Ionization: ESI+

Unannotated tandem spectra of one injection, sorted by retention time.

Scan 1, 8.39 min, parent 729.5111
Product m/z  I
184.0796     39
443.2468     44
557.8359     43
726.5002     101
726.5617     99
727.0047     56
727.5206     97
727.5623     58
727.9858     81
729.5140     999

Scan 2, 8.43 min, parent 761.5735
Product m/z  I
108.0853     45
117.0907     26
184.0731     29
491.9786     27
757.5437     56
757.9962     30
758.5169     27
759.5150     94
759.5584     84
761.5751     999

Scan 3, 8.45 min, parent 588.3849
Product m/z  I
150.1455     59
177.1458     62
227.2010     99
281.2927     97
282.2766     75
558.0123     66
585.4130     98
586.0435     153
586.3997     81
588.3877     999

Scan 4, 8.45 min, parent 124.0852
Product m/z  I
83.0605      66
84.0423      23
113.9654     25
124.0857     999

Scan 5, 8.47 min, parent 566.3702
Product m/z  I
173.0728     40
227.2021     81
282.2786     52
562.5817     37
562.8746     33
563.4245     44
563.5620     86
563.8650     34
564.4245     41
566.3720     999

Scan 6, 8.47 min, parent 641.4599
Product m/z  I
157.1171     28
166.0948     31
269.1721     26
331.2337     27
339.3218     31
434.2489     26
441.3957     27
638.4962     55
639.4618     88
641.4584     999

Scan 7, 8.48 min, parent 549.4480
Product m/z  I
108.0845     49
117.0887     63
131.0847     49
215.1491     48
295.2231     150
324.3000     60
546.4100     86
547.3678     111
547.4211     117
549.4500     999

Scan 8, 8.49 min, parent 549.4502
Product m/z  I
277.2143     118
295.1893     112
295.2174     168
546.3708     210
546.4244     249
546.8690     297
547.3507     120
547.4026     215
547.5034     148
549.4493     999

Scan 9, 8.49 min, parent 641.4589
Product m/z  I
89.0585      62
121.1005     67
186.0791     56
280.2625     70
304.7050     55
375.7337     59
387.2456     64
638.4404     102
639.4670     158
641.4597     999

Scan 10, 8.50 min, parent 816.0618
Product m/z  I
117.0892     41
184.0731     999
186.1223     41
215.1639     53
505.3421     50
813.0963     49
813.5750     190
813.6779     342
814.5544     204
816.0636     828

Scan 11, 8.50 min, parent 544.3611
Product m/z  I
81.0676      170
109.0635     126
112.0876     126
150.0598     126
227.2188     190
228.8183     138
409.7668     197
542.3331     146
542.3923     304
544.3641     999

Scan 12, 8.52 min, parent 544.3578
Product m/z  I
79.0623      97
124.1213     86
175.1368     94
181.2051     97
247.8309     97
350.7633     89
372.9836     89
541.4102     188
542.4375     161
544.3621     999

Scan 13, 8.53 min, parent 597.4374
Product m/z  I
188.1258     69
273.1942     68
317.1725     60
325.3281     51
343.2237     71
343.3297     46
594.3364     52
595.3771     63
595.4348     151
597.4359     999

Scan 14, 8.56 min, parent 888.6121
Product m/z  I
117.0923     162
142.0999     97
237.1555     138
885.0703     110
885.5883     193
885.6336     177
886.1224     167
886.5823     175
886.6223     149
888.6107     999

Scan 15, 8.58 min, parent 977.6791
Product m/z  I
99.0785      19
197.0799     29
227.2003     55
309.1660     29
792.4909     22
973.7333     47
974.6722     32
975.6712     30
975.7268     26
977.6794     999

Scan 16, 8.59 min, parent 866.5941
Product m/z  I
175.1534     100
184.0742     60
233.1660     84
291.2161     58
465.2423     60
863.5831     103
863.6241     124
864.0989     58
864.6356     177
866.5993     999

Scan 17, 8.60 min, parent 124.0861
Product m/z  I
99.9493      19
101.9469     17
107.0570     22
115.9613     18
124.0861     999

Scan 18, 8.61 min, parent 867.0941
Product m/z  I
117.0907     52
175.1426     49
418.2975     52
496.3896     48
863.6138     93
864.6268     87
865.4984     44
865.5505     63
865.5911     101
867.0963     999

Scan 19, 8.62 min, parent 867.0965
Product m/z  I
117.0938     84
227.2011     82
561.3521     72
811.5211     79
862.6314     84
863.6431     95
864.1016     145
864.6232     93
865.1344     81
867.0979     999

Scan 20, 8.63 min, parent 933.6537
Product m/z  I
101.0950     37
184.0719     27
536.3438     28
929.6111     41
929.6890     40
930.7061     22
931.5680     26
931.6100     30
931.7473     240
933.6491     999

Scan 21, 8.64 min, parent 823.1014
Product m/z  I
115.0729     119
117.0908     280
157.1241     163
175.1336     398
184.0753     125
204.1586     185
819.6166     999
820.5432     99
820.6239     660
821.5645     117

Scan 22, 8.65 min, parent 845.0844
Product m/z  I
184.0799     56
233.1726     35
563.3809     57
841.5891     92
842.0905     83
842.3428     38
842.5680     47
842.6218     72
843.1044     50
845.0850     999

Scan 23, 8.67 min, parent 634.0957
Product m/z  I
99.0796      186
117.0895     288
185.1154     242
195.1486     283
224.1729     153
630.4877     339
631.4274     260
631.5630     195
632.4449     399
634.0890     999

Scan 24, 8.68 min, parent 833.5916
Product m/z  I
117.0888     630
215.1424     600
244.1668     659
273.1898     999
302.2098     462
331.2213     386
389.2681     637
447.2973     406
621.4134     455
830.0560     396

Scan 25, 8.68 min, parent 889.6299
Product m/z  I
157.1235     42
228.2059     36
631.5409     39
808.5691     36
885.6447     59
886.5316     38
886.6562     56
887.6540     34
887.8589     38
889.6257     999

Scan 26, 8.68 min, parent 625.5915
Product m/z  I
393.9706     56
477.9897     42
540.0053     113
622.0284     999
623.0317     283
624.0358     48

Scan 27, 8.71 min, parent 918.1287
Product m/z  I
81.0286      144
321.9260     198
675.9739     152
677.9750     210
789.9867     381
914.6495     175
915.1376     148
915.6220     462
916.6138     241
918.1273     999

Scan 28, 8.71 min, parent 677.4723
Product m/z  I
109.0997     134
137.1062     165
175.1358     208
329.2383     185
395.7675     131
565.3389     299
675.4833     236
675.5201     250
675.6246     137
677.4740     999

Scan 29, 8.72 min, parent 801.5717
Product m/z  I
184.0722     55
275.1620     52
797.5656     40
797.6168     72
798.5563     46
798.6000     58
798.6705     40
799.5341     45
799.5770     92
801.5699     999

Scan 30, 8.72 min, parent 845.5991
Product m/z  I
184.0759     65
505.3251     49
622.4185     41
746.1585     48
841.6230     57
842.1143     55
842.6075     145
843.5932     195
844.0751     173
845.5928     999
